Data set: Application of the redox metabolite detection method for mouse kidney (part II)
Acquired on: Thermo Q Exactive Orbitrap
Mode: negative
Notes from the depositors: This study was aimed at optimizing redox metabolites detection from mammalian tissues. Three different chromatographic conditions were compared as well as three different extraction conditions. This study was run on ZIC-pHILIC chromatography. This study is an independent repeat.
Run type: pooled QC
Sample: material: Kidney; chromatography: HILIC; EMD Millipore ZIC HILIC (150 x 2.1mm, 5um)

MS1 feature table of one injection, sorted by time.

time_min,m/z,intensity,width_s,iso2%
4.64,319.003,3.8e5,15,-
4.64,111.000,2.4e5,186,-
4.64,168.003,2.0e5,7,-
4.64,246.018,1.8e5,12,-
4.64,187.109,1.7e5,18,-
4.64,780.951,1.7e5,21,-
4.64,424.967,1.7e5,9,-
4.64,499.971,1.6e5,16,-
4.64,147.018,1.5e5,21,-
4.64,122.036,1.4e5,37,-
4.64,460.900,1.3e5,4,-
4.64,133.014,1.1e5,7,-
4.64,241.144,1.0e5,16,-
4.64,201.001,9.8e4,12,-
4.64,84.332,9.8e4,21,-
4.64,460.330,8.4e4,4,-
4.66,105.936,3.2e5,63,-
4.66,274.006,1.7e5,19,-
4.66,107.934,1.5e5,15,-
4.66,294.982,1.4e5,16,-
4.66,116.934,1.3e5,22,-
4.66,313.165,8.8e4,4,-
4.66,86.000,8.6e4,7,-
4.68,425.989,2.2e5,22,-
4.69,339.200,6.5e5,97,-
4.69,727.999,3.0e5,18,-
4.69,157.087,2.8e5,232,-
4.69,761.970,2.1e5,18,-
4.69,553.003,2.0e5,31,-
4.69,415.100,1.9e5,16,-
4.69,180.016,1.6e5,7,-
4.69,166.023,1.1e5,9,-
4.71,364.999,5.1e5,28,-
4.71,384.975,5.0e5,26,-
4.71,217.020,3.2e5,31,-
4.71,416.093,2.5e5,22,-
4.71,365.992,2.4e5,19,-
4.71,410.149,2.0e5,21,-
4.71,169.087,1.6e5,26,-
4.71,297.883,1.3e5,19,-
4.71,163.061,1.2e5,9,-
4.71,283.256,9.2e4,15,-
4.71,249.098,9.0e4,12,-
4.71,257.239,8.8e4,13,-
4.71,287.922,8.1e4,4,-
4.74,248.023,2.3e5,16,-
4.74,120.999,1.7e5,21,-
4.74,205.160,1.5e5,63,-
4.74,224.083,1.3e5,4,-
4.74,235.121,1.3e5,22,-
4.74,155.108,1.3e5,26,-
4.74,144.067,9.7e4,19,-
4.74,87.885,9.5e4,10,-
4.74,245.114,9.2e4,4,-
4.74,530.018,7.9e4,4,-
4.76,112.052,7.6e5,18,-
4.76,293.176,6.5e5,185,-
4.76,299.034,5.7e5,37,-
4.76,126.986,2.5e5,26,-
4.76,196.040,2.0e5,28,-
4.76,834.905,1.5e5,9,-
4.76,186.041,1.3e5,10,-
4.76,199.000,1.2e5,9,-
4.76,239.140,1.2e5,31,-
4.76,144.030,1.0e5,7,-
4.76,460.900,9.5e4,4,-
4.76,352.971,8.8e4,6,-
4.76,99.045,8.3e4,9,-
4.76,728.998,7.9e4,9,-
4.78,608.066,1.4e5,15,-
4.79,178.018,1.8e5,19,-
4.79,297.047,1.6e5,10,-
4.79,111.016,1.4e5,7,-
4.79,116.934,1.4e5,12,-
4.79,215.995,1.0e5,9,-
4.81,413.084,5.3e5,26,-
4.81,115.004,3.2e5,37,-
4.81,129.056,2.9e5,276,-
4.81,428.933,1.6e5,48,-
4.81,135.045,1.4e5,13,-
4.81,269.066,1.1e5,12,-
4.81,394.923,1.0e5,9,-
4.81,244.028,9.0e4,4,-
4.81,231.011,9.0e4,4,-
4.81,155.071,8.9e4,7,-
4.81,277.943,8.7e4,9,-
4.81,255.044,8.6e4,9,-
4.84,135.945,7.9e5,79,-
4.84,95.980,5.2e5,73,-
4.84,137.941,3.2e5,75,-
4.84,394.930,2.4e5,13,-
4.84,309.034,2.2e5,19,-
4.84,98.025,1.4e5,19,-
4.84,105.019,1.4e5,6,-
4.84,509.113,1.4e5,13,-
4.84,239.202,1.3e5,8,-
4.84,270.252,1.2e5,3,-
4.84,113.061,1.1e5,13,-
4.84,118.992,9.1e4,12,-
4.84,180.034,8.1e4,9,-
4.84,244.130,7.9e4,4,-
4.86,607.063,4.5e5,16,-
4.86,112.017,2.3e5,13,-
4.86,196.028,2.0e5,22,-
4.86,661.018,1.7e5,13,-
4.86,111.016,1.7e5,7,-
4.86,147.045,1.6e5,22,-
4.86,266.151,1.4e5,13,-
4.86,171.066,1.4e5,22,-
4.86,300.038,1.0e5,9,-
4.86,555.239,9.5e4,18,-
4.86,131.035,9.2e4,6,-
4.86,213.143,8.7e4,10,-
4.86,289.067,8.3e4,9,-
4.88,115.076,8.9e5,239,-
4.88,202.036,2.2e5,25,-
4.88,257.970,2.0e5,3,-
4.88,431.587,1.4e5,3,-
4.88,118.041,1.0e5,34,-
4.88,228.932,9.6e4,12,-
4.88,683.002,9.4e4,23,-
4.88,235.995,9.3e4,10,-
4.88,425.014,8.6e4,6,-
4.88,236.005,7.9e4,7,-
4.91,305.037,4.6e5,18,-
4.91,279.039,3.8e5,18,-
4.91,262.039,1.2e5,11,-
4.91,411.123,1.2e5,18,-
4.91,123.999,1.0e5,15,-
4.91,337.151,1.0e5,9,-
4.91,90.971,8.7e4,10,-
4.91,146.025,8.1e4,6,-
4.91,510.221,8.1e4,6,-
4.93,487.132,7.3e5,14,-
4.93,254.698,2.6e5,18,-
4.93,236.023,8.1e4,12,-
4.93,174.099,8.9e5,21,-
4.93,336.073,2.9e5,27,-
4.93,327.045,2.6e5,19,-
4.93,281.018,2.1e5,21,-
4.93,107.934,1.4e5,22,-
4.93,172.142,1.1e5,7,-
4.93,150.002,1.1e5,21,-
4.93,371.009,1.1e5,18,-
4.93,223.134,9.8e4,5,-
4.93,321.010,8.5e4,7,-
4.96,443.075,2.3e5,11,-
4.96,408.142,2.1e5,15,-
4.96,495.118,1.9e5,16,-
4.96,509.217,1.7e5,10,-
4.96,218.013,1.3e5,19,-
4.96,569.255,1.3e5,15,-
4.96,852.582,1.0e5,7,-
4.96,125.900,8.3e4,6,-
4.98,443.107,5.1e5,12,-
4.98,104.043,2.7e5,25,-
4.98,257.995,2.2e5,6,-
4.98,467.051,2.1e5,16,-
4.98,225.034,1.1e5,9,-
4.98,110.025,1.0e5,19,-
4.98,163.062,9.2e4,6,-
5.00,435.089,3.1e5,21,-
5.01,96.977,3.7e5,73,-
5.01,353.201,9.9e4,4,-
5.01,72.970,8.5e4,7,-
5.01,249.171,8.2e4,4,-
5.01,160.950,8.2e4,7,-
5.01,259.970,8.1e4,4,-
5.01,251.103,8.1e4,15,-
5.01,256.974,8.0e4,9,-
5.01,283.256,7.9e4,4,-
5.03,328.045,1.6e5,22,-
5.03,281.036,1.5e5,11,-
5.03,257.970,1.5e5,4,-
5.03,380.105,1.4e5,15,-
5.03,213.981,9.0e4,7,-
5.03,371.066,8.3e4,9,-
5.03,437.068,8.0e4,9,-
5.05,446.098,3.4e5,19,-
5.05,425.059,2.7e5,26,-
5.06,122.968,4.4e5,56,-
5.06,101.061,4.4e5,230,-
5.06,84.009,2.6e5,63,-
5.06,245.078,2.6e5,18,-
5.06,341.080,2.5e5,9,-
5.06,257.995,2.0e5,7,-
5.06,333.094,1.9e5,9,-
5.06,595.010,1.7e5,10,-
5.06,201.058,1.3e5,9,-
5.06,304.978,1.1e5,6,-
5.06,257.239,9.9e4,4,-
5.06,344.980,9.3e4,13,-
5.06,379.978,8.8e4,4,-
5.08,237.124,4.1e5,100,-
5.08,181.992,3.5e5,100,-
5.08,395.000,2.0e5,10,-
5.08,147.018,1.5e5,72,-
5.08,433.074,1.2e5,15,-
5.08,344.036,1.1e5,4,-
5.10,379.101,7.0e5,14,-
5.10,444.090,5.7e5,13,-
5.10,89.020,3.4e5,4,-
5.10,401.082,1.6e5,14,-
5.10,423.065,1.5e5,8,-
5.10,89.014,1.5e5,9,-
5.10,185.009,1.3e5,31,-
5.10,235.995,1.0e5,6,-
5.10,300.038,9.3e4,12,-
5.10,84.991,9.2e4,7,-
5.10,135.045,7.9e4,9,-
5.10,236.096,7.9e4,9,-
5.13,155.108,1.3e5,9,-
5.13,255.032,1.2e5,4,-
5.13,187.098,8.3e4,6,-
5.15,332.056,1.2e5,23,-
5.15,447.017,1.4e5,26,-
5.15,239.140,1.3e5,9,-
5.15,197.014,1.1e5,9,-
5.18,294.993,3.4e5,46,-
5.18,172.987,2.3e5,18,-
5.18,122.036,1.8e5,24,-
5.18,203.104,1.6e5,19,-
5.18,377.008,8.7e4,4,-
5.18,473.055,8.0e4,12,-
5.20,360.072,7.5e5,31,-
5.20,188.045,4.5e5,25,-
5.20,574.968,3.2e5,21,-
5.20,162.023,2.6e5,30,-
5.20,245.030,2.4e5,19,-
5.20,245.114,1.6e5,19,-
5.20,257.970,1.2e5,4,-
5.20,221.012,1.1e5,6,-
5.20,241.144,1.1e5,24,-
5.20,244.973,9.8e4,4,-
5.20,90.971,9.6e4,7,-
5.20,236.979,8.9e4,13,-
5.20,280.207,8.7e4,4,-
5.20,358.041,8.3e4,7,-
5.20,372.971,7.9e4,10,-
5.23,136.028,4.4e5,21,-
5.23,137.036,2.2e5,28,-
5.23,219.044,1.6e5,26,-
5.23,324.094,1.4e5,22,-
5.23,212.979,1.4e5,21,-
5.23,202.977,9.7e4,7,-
5.23,127.076,9.5e4,6,-
5.23,250.153,8.8e4,7,-
5.25,201.023,1.9e5,28,-
5.25,224.083,1.4e5,6,-
5.25,244.051,1.4e5,18,-
5.25,149.097,1.3e5,10,-
5.25,239.202,1.2e5,6,-
5.25,124.994,1.2e5,6,-
5.25,114.020,1.1e5,10,-
5.25,235.995,1.0e5,4,-
5.25,218.013,8.3e4,7,-
5.25,223.134,8.2e4,6,-
5.28,315.034,5.3e5,16,-
5.28,168.082,3.6e5,76,-
5.28,189.058,3.2e5,16,-
5.28,118.041,1.1e5,43,-
5.28,361.075,1.1e5,10,-
5.28,105.019,1.0e5,21,-
5.28,98.025,9.9e4,41,-
5.28,352.990,9.9e4,19,-
5.28,225.962,8.3e4,6,-
5.28,165.997,8.1e4,15,-
5.30,337.016,3.1e5,18,-
5.30,197.006,6.2e5,25,-
5.30,219.014,2.3e5,21,-
5.30,263.041,2.1e5,11,-
5.30,223.964,1.9e5,9,-
5.30,270.975,1.6e5,22,-
5.30,137.967,1.3e5,18,-
5.30,102.056,1.1e5,7,-
5.30,235.121,1.0e5,4,-
5.30,213.143,9.5e4,31,-
5.30,196.011,9.3e4,7,-
5.30,155.108,8.7e4,24,-
5.30,237.061,8.3e4,12,-
5.30,403.057,8.0e4,12,-
5.33,156.030,5.2e5,29,-
5.33,158.127,1.9e5,121,-
5.33,277.975,8.0e4,3,-
5.35,220.009,2.0e5,12,-
5.35,115.021,1.8e5,24,-
5.35,360.050,1.5e5,7,-
5.35,289.037,1.4e5,16,-
5.35,309.026,1.4e5,7,-
5.35,331.008,1.2e5,9,-
5.35,596.950,1.1e5,21,-
5.35,195.049,1.1e5,27,-
5.35,225.962,9.3e4,4,-
5.35,221.155,9.0e4,4,-
5.35,221.019,8.9e4,6,-
5.35,253.031,8.9e4,4,-
5.35,113.061,8.5e4,9,-
5.37,161.009,2.3e5,32,-
5.37,99.009,2.0e5,35,-
5.37,124.004,1.8e5,29,-
5.37,130.931,1.4e5,15,-
5.37,169.087,1.3e5,15,-
5.37,301.056,1.3e5,3,-
5.37,119.050,1.2e5,9,-
5.37,160.949,9.3e4,22,-
5.37,283.256,8.0e4,6,-
5.40,161.045,3.1e5,7,-
5.40,155.002,2.2e5,7,-
5.40,217.035,1.7e5,22,-
5.40,148.033,1.6e5,21,-
5.42,288.986,2.9e5,24,-
5.42,245.047,4.9e5,21,-
5.42,146.046,3.2e5,44,-
5.42,236.998,1.7e5,10,-
5.42,763.565,1.6e5,25,-
5.42,294.180,1.5e5,6,-
5.42,192.998,1.1e5,15,-
5.42,262.977,1.0e5,6,-
5.42,138.941,1.0e5,19,-
5.42,283.103,1.0e5,15,-
5.45,89.021,9.6e5,10,-
5.45,251.003,1.7e5,21,-
5.45,116.035,1.5e5,15,-
5.45,399.236,1.4e5,17,-
5.45,117.056,1.2e5,33,-
5.45,302.970,1.1e5,16,-
5.45,116.934,1.1e5,27,-
5.45,230.986,1.0e5,10,-
5.45,386.082,1.0e5,11,-
5.45,344.036,9.1e4,4,-
5.45,155.993,8.0e4,9,-
5.47,172.958,3.0e5,38,-
5.47,241.145,1.2e5,20,-
5.47,293.997,9.8e4,21,-
5.47,203.104,9.6e4,13,-
5.47,292.093,9.2e4,9,-
5.47,102.056,8.8e4,16,-
5.50,387.077,3.7e5,13,-
5.50,233.155,2.8e5,210,-
5.50,375.023,9.6e4,9,-
5.52,103.015,7.4e5,21,-
5.52,89.028,6.8e5,9,-
5.52,161.046,5.6e5,15,-
5.52,387.151,2.2e5,11,-
5.52,114.020,1.6e5,25,-
5.52,228.932,1.3e5,9,-
5.52,106.996,9.6e4,7,-
5.52,391.064,8.4e4,12,-
5.55,291.089,5.9e5,15,-
5.55,155.002,4.9e5,9,-
5.55,235.082,2.4e5,27,-
5.55,295.885,2.1e5,17,-
5.55,392.048,2.1e5,17,-
5.55,456.940,2.0e5,15,-
5.55,269.125,1.9e5,25,-
5.55,393.085,1.9e5,15,-
5.55,297.883,1.8e5,13,-
5.55,394.938,1.8e5,12,-
5.55,253.038,1.7e5,14,-
5.55,324.167,1.6e5,11,-
5.55,229.048,1.5e5,12,-
5.55,290.093,1.4e5,11,-
5.55,147.947,1.3e5,32,-
5.55,89.047,1.2e5,7,-
5.55,395.137,1.1e5,6,-
5.55,417.007,1.0e5,14,-
5.55,227.104,9.6e4,9,-
5.55,125.024,9.1e4,12,-
5.55,374.037,9.1e4,4,-
5.55,169.123,8.9e4,7,-
5.55,349.081,8.8e4,12,-
5.55,320.085,8.0e4,6,-
5.57,152.002,4.0e5,25,-
5.57,215.054,3.2e5,16,-
5.57,188.939,2.1e5,21,-
5.57,143.035,1.2e5,18,-
5.57,84.991,1.2e5,27,-
5.57,458.902,1.1e5,22,84
5.57,72.970,8.8e4,6,-
5.57,522.911,8.7e4,12,-
5.60,113.024,3.8e5,21,-
5.60,255.046,1.5e5,9,-
5.60,86.000,1.0e5,28,-
5.60,100.004,9.5e4,15,-
5.60,146.025,8.8e4,21,-
5.60,170.028,8.8e4,7,-
5.60,142.015,8.1e4,10,-
5.62,131.091,7.6e5,22,-
5.62,386.973,1.5e5,27,-
5.62,202.977,7.9e4,19,-
5.65,111.009,6.7e5,25,-
5.65,155.002,5.2e5,6,-
5.65,354.141,2.5e5,9,-
5.65,142.998,2.5e5,7,-
5.65,265.025,1.9e5,28,-
5.65,224.011,1.7e5,22,-
5.65,401.012,1.3e5,37,-
5.65,197.014,9.2e4,9,-
5.65,107.934,8.8e4,27,-
5.67,257.089,2.0e5,18,-
